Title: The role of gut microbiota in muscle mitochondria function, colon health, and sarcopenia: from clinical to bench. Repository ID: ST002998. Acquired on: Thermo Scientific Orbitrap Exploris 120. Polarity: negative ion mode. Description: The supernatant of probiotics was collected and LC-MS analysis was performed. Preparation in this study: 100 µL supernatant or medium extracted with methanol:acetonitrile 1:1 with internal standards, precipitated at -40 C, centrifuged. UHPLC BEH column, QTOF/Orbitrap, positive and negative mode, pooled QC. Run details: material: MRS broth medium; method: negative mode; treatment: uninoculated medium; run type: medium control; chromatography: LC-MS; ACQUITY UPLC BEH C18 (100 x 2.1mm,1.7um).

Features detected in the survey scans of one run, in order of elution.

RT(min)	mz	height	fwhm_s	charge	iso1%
2.78	398.2	1.6e6	3	-	-
2.78	437.2	1.3e6	3	1	46
2.78	436.2	1.3e6	3	-	-
2.78	282.1	1.2e6	3	-	-
2.78	283.2	8.7e5	3	-	-
2.78	181.1	7.6e5	3	-	-
2.78	207.1	6.5e5	3	-	-
2.78	435.2	5.9e5	3	-	-
2.78	292.1	3.8e5	3	-	-
2.78	82.0	3.6e5	5	-	-
2.78	253.1	3.5e5	5	-	-
2.78	261.1	2.8e5	4	-	-
2.78	244.1	2.7e5	4	-	-
2.78	295.1	2.5e5	4	-	-
2.78	351.1	2.4e5	4	-	-
2.78	232.1	2.4e5	3	-	-
2.78	245.1	2.1e5	3	-	-
2.78	481.2	2.0e5	5	-	-
2.78	303.2	1.7e5	3	-	-
2.78	446.2	1.7e5	3	-	-
2.78	86.0	1.4e5	8	-	-
2.78	477.2	1.1e5	6	-	-
2.78	358.2	7.3e4	3	-	-
2.79	114.0	1.2e6	5	-	-
2.79	359.2	9.0e5	3	-	-
2.79	492.3	8.4e5	4	1	27
2.79	471.2	7.1e5	3	1	32
2.79	231.1	5.1e5	8	-	-
2.79	395.2	4.4e5	4	-	-
2.79	294.1	3.7e5	4	-	-
2.79	424.2	3.2e5	4	-	-
2.79	304.0	2.6e5	4	-	-
2.79	428.2	2.2e5	4	-	-
2.79	100.0	1.8e5	5	-	-
2.79	498.3	1.7e5	5	-	-
2.79	349.1	1.3e5	8	-	-
2.79	331.1	1.1e5	7	-	-
2.79	490.3	1.0e5	3	-	-
2.79	445.2	9.0e4	5	-	-
2.80	391.1	1.6e6	4	1	20
2.80	172.1	9.6e5	5	-	-
2.80	457.2	5.9e5	4	-	-
2.80	322.1	4.7e5	3	-	-
2.80	346.2	3.4e5	5	-	-
2.80	167.1	3.3e5	5	-	-
2.80	465.2	3.2e5	3	-	-
2.80	499.3	2.8e5	5	-	-
2.80	366.2	2.8e5	5	-	-
2.80	496.3	2.3e5	4	1	30
2.80	565.3	9.5e4	3	-	-
2.80	154.1	7.8e4	7	-	-
2.81	381.1	7.6e5	9	-	-
2.81	262.1	7.3e5	3	-	-
2.81	268.2	6.5e5	2	-	-
2.81	455.2	5.3e5	3	-	-
2.81	357.2	3.9e5	5	-	-
2.81	224.1	3.3e5	4	-	-
2.81	468.2	3.0e5	4	-	-
2.81	314.2	2.6e5	4	-	-
2.81	421.1	2.3e5	3	-	-
2.81	317.1	1.8e5	3	-	-
2.81	334.1	1.8e5	5	-	-
2.81	182.0	1.3e5	6	-	-
2.81	476.2	1.1e5	4	-	-
2.81	84.0	1.1e5	6	-	-
2.81	542.3	5.0e4	5	-	-
2.82	623.3	1.2e6	3	1	33
2.82	241.1	1.1e6	5	-	-
2.82	258.1	9.8e5	10	-	-
2.82	281.1	8.9e5	3	-	-
2.82	413.2	7.3e5	5	-	-
2.82	418.1	5.7e5	3	-	-
2.82	283.2	4.1e5	10	-	-
2.82	545.3	2.0e5	5	-	-
2.82	133.1	1.4e5	5	-	-
2.82	256.2	1.3e5	11	-	-
2.82	190.1	1.1e5	7	-	-
2.82	596.3	9.7e4	3	-	-
2.82	236.1	4.6e4	4	-	-
2.83	301.1	1.9e5	5	-	-
2.83	518.3	1.9e5	3	-	-
2.84	251.1	9.1e5	3	-	-
2.84	264.1	8.0e5	3	-	-
2.84	515.3	5.8e5	3	1	20
2.84	525.3	5.4e5	3	-	-
2.84	442.2	3.9e5	5	-	-
2.84	512.3	2.3e5	6	-	-
2.84	634.2	2.2e5	3	-	-
2.84	380.1	1.8e5	9	-	-
2.84	570.2	1.6e5	7	-	-
2.84	732.4	9.1e4	3	-	-
2.84	169.1	7.5e4	4	-	-
2.86	237.1	8.2e5	3	-	-
2.86	111.0	6.2e5	6	-	-
2.86	524.3	4.6e5	3	-	-
2.86	485.1	2.3e5	5	1	29
2.86	611.0	1.9e5	3	-	-
2.86	431.2	1.0e5	3	-	-
2.87	148.0	1.7e6	4	-	-
2.87	141.0	9.4e5	14	-	-
2.87	74.0	6.4e5	5	-	-
2.87	616.3	9.7e4	3	-	-
2.87	96.0	6.5e4	5	-	-
2.88	593.2	4.5e5	3	1	20
2.88	195.1	4.2e5	4	-	-
2.88	192.1	1.5e5	5	-	-
2.88	629.1	1.2e5	3	-	-
2.88	410.1	9.0e4	3	-	-
2.89	142.1	1.3e6	5	-	-
2.89	323.1	8.2e5	3	-	-
2.90	347.1	1.5e6	3	-	-
2.90	461.2	8.8e5	3	-	-
2.90	511.2	6.7e5	3	-	-
2.90	423.2	6.1e5	3	-	-
2.90	322.1	5.9e5	4	-	-
2.90	233.1	4.2e5	9	-	-
2.90	532.3	2.9e5	3	-	-
2.90	446.2	1.7e5	2	-	-
2.90	249.1	1.4e5	10	-	-
2.91	211.1	1.5e6	4	-	-
2.91	428.3	1.4e6	3	-	-
2.91	350.1	1.2e6	7	-	-
2.91	302.1	1.0e6	3	-	-
2.91	316.1	9.2e5	7	-	-
2.91	391.1	8.8e5	4	-	-
2.91	282.1	8.2e5	3	-	-
2.91	230.1	6.3e5	9	-	-
2.91	218.1	6.2e5	9	-	-
2.91	403.2	6.1e5	4	-	-
2.91	565.3	3.6e5	4	-	-
2.91	295.1	3.4e5	3	-	-
2.91	263.1	1.9e5	4	-	-
2.91	112.0	1.7e5	7	-	-
2.92	399.2	1.2e6	7	-	-
2.92	462.2	1.2e6	3	-	-
2.92	388.2	1.2e6	2	-	-
2.92	563.3	8.5e5	4	-	-
2.92	242.1	6.5e5	9	-	-
2.92	508.3	4.6e5	3	-	-
2.92	1098.6	4.4e5	3	-	-
2.92	498.2	3.7e5	5	-	-
2.92	496.2	2.2e5	4	-	-
2.93	645.3	1.9e6	3	-	-
2.93	541.3	1.3e6	3	-	-
2.93	527.2	7.8e5	5	-	-
2.93	360.1	7.7e5	4	-	-
2.93	413.2	4.4e5	5	-	-
2.93	348.2	4.4e5	3	-	-
2.93	157.0	3.8e5	3	-	-
2.93	396.1	3.4e5	7	-	-
2.93	473.2	3.2e5	6	-	-
2.94	484.3	1.6e6	5	1	23
2.94	344.1	1.4e6	5	-	-
2.94	373.2	1.3e6	8	-	-
2.94	278.1	1.2e6	3	-	-
2.94	325.2	1.1e6	4	-	-
2.94	448.2	1.0e6	5	-	-
2.94	581.3	1.0e6	3	-	-
2.94	466.3	8.8e5	3	-	-
2.94	651.3	8.8e5	3	-	-
2.94	273.1	7.3e5	5	-	-
2.94	599.3	4.7e5	2	-	-
2.94	281.1	3.6e5	8	-	-
2.94	504.2	2.4e5	4	-	-
2.95	162.0	1.5e6	11	-	-
2.95	261.1	1.4e6	3	-	-
2.95	289.2	1.3e6	7	-	-
2.95	444.2	1.2e6	3	-	-
2.95	378.2	1.1e6	3	-	-
2.95	546.2	1.1e6	7	-	-
2.95	184.1	8.3e5	7	-	-
2.95	324.1	6.7e5	7	-	-
2.95	458.3	6.5e5	5	-	-
2.95	492.2	5.8e5	3	-	-
2.95	321.1	5.6e5	5	-	-
2.95	457.2	4.7e5	6	-	-
2.95	357.1	4.2e5	7	-	-
2.95	585.3	2.8e5	5	-	-
2.97	83.0	1.8e6	10	-	-
2.97	118.1	1.4e6	3	-	-
2.97	340.1	1.2e6	3	-	-
2.97	478.2	1.1e6	6	-	-
2.97	198.1	9.9e5	4	-	-
2.97	300.2	6.9e5	5	-	-
2.97	286.1	5.7e5	6	-	-
2.97	228.1	5.5e5	8	-	-
2.97	629.3	4.4e5	3	-	-
2.97	552.3	4.0e5	9	-	-
2.97	555.3	3.6e5	6	-	-
2.97	419.2	2.8e5	8	-	-
2.98	338.2	1.8e6	3	-	-
2.98	262.1	1.7e6	5	-	-
2.98	343.2	7.8e5	6	-	-
2.98	243.1	7.5e5	4	-	-
2.98	271.1	4.4e5	5	-	-
2.99	326.1	1.5e6	3	-	-
2.99	415.2	9.7e5	5	-	-
2.99	440.2	7.1e5	9	-	-
2.99	456.2	6.9e5	5	-	-
2.99	454.2	4.7e5	7	-	-
